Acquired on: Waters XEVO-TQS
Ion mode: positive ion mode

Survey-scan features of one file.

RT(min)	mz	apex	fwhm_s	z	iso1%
2.21	136.680	3.9e6	13	-	-
2.21	279.061	3.5e6	25	-	-
2.21	539.022	3.1e6	44	-	-
2.21	554.384	3.0e6	28	-	-
2.21	595.671	2.5e6	38	-	-
2.27	538.574	5.3e6	35	-	-
2.27	538.254	5.3e6	60	-	-
2.27	137.064	5.3e6	19	-	-
2.27	137.128	4.7e6	19	-	-
2.27	535.501	4.4e6	35	-	-
2.27	137.192	4.3e6	13	-	-
2.27	538.638	4.1e6	25	-	-
2.27	537.101	3.9e6	32	-	-
2.27	136.872	3.4e6	16	-	-
2.32	536.013	4.3e6	35	-	-
2.32	535.373	3.6e6	35	-	-
2.32	595.991	3.2e6	76	-	-
2.32	368.428	2.5e6	28	-	-
2.32	595.863	2.1e6	44	-	-
2.37	555.152	3.1e6	19	-	-
2.48	368.172	2.3e6	32	-	-
2.48	368.300	1.7e6	38	-	-
2.53	336.868	1.3e6	19	-	-
2.53	563.922	1.3e6	25	-	-
2.58	520.331	1.5e6	47	-	-
2.64	796.207	2.1e6	25	-	-
2.64	596.055	1.7e6	19	-	-
2.64	540.366	1.7e6	19	-	-
2.64	671.841	1.5e6	28	-	-
2.64	536.973	1.5e6	22	-	-
2.69	581.973	1.5e6	28	-	-
2.85	564.498	1.8e6	32	-	-
2.90	672.353	2.3e6	16	-	-
2.90	672.289	1.8e6	19	-	-
2.95	540.238	1.7e6	35	-	-
2.95	584.021	1.6e6	28	-	-
2.95	672.097	1.5e6	22	-	-
3.01	539.086	4.3e6	22	-	-
3.01	124.259	4.2e6	63	-	-
3.01	535.629	4.1e6	35	-	-
3.01	124.323	2.9e6	66	-	-
3.01	123.619	2.3e6	38	-	-
3.01	539.726	2.1e6	28	-	-
3.01	555.216	1.9e6	41	-	-
3.01	167.987	1.6e6	25	-	-
3.01	578.836	1.4e6	25	-	-
3.01	539.854	1.4e6	44	-	-
3.01	555.344	1.2e6	28	-	-
3.01	157.615	1.1e6	25	-	-
3.06	538.830	6.0e6	13	-	-
3.06	538.318	5.5e6	16	-	-
3.06	538.382	5.2e6	16	-	-
3.06	538.894	5.1e6	19	-	-
3.06	136.424	4.8e6	16	-	-
3.06	124.003	4.8e6	16	-	-
3.06	538.574	4.7e6	19	-	-
3.06	538.446	4.3e6	19	-	-
3.06	554.640	3.8e6	19	-	-
3.06	535.949	3.7e6	85	-	-
3.06	554.448	3.6e6	28	-	-
3.06	538.766	3.5e6	19	-	-
3.06	279.061	3.4e6	13	-	-
3.06	554.576	3.3e6	35	-	-
3.06	554.960	3.2e6	44	-	-
3.06	554.512	3.0e6	41	-	-
3.06	537.101	2.6e6	22	-	-
3.06	158.255	2.5e6	22	-	-
3.06	145.195	2.1e6	32	-	-
3.06	167.923	2.1e6	16	-	-
3.06	554.256	2.0e6	22	-	-
3.06	278.869	2.0e6	57	-	-
3.06	539.406	2.0e6	22	-	-
3.06	539.918	1.7e6	51	-	-
3.06	578.644	1.7e6	16	-	-
3.06	167.667	1.7e6	19	-	-
3.06	168.115	1.7e6	54	-	-
3.06	125.028	1.7e6	16	-	-
3.06	166.322	1.6e6	13	-	-
3.06	146.795	1.5e6	13	-	-
3.06	164.978	1.4e6	13	-	-
3.06	556.048	1.4e6	25	-	-
3.06	539.214	1.4e6	35	-	-
3.06	578.772	1.4e6	28	-	-
3.11	538.702	5.1e6	16	-	-
3.11	554.704	4.8e6	19	-	-
3.11	555.024	3.5e6	16	-	-
3.11	554.832	3.4e6	32	-	-
3.11	554.896	3.4e6	54	-	-
3.11	536.141	3.0e6	28	-	-
3.11	581.716	3.0e6	57	-	-
3.11	554.320	2.9e6	25	-	-
3.11	144.939	2.7e6	22	-	-
3.11	157.743	2.6e6	54	-	-
3.11	144.875	2.6e6	41	-	-
3.11	205.119	2.5e6	35	-	-
3.11	205.055	2.2e6	25	-	-
3.11	164.337	2.1e6	19	-	-
3.11	198.653	2.1e6	57	-	-
3.11	144.683	1.8e6	70	-	-
3.11	140.905	1.7e6	19	-	-
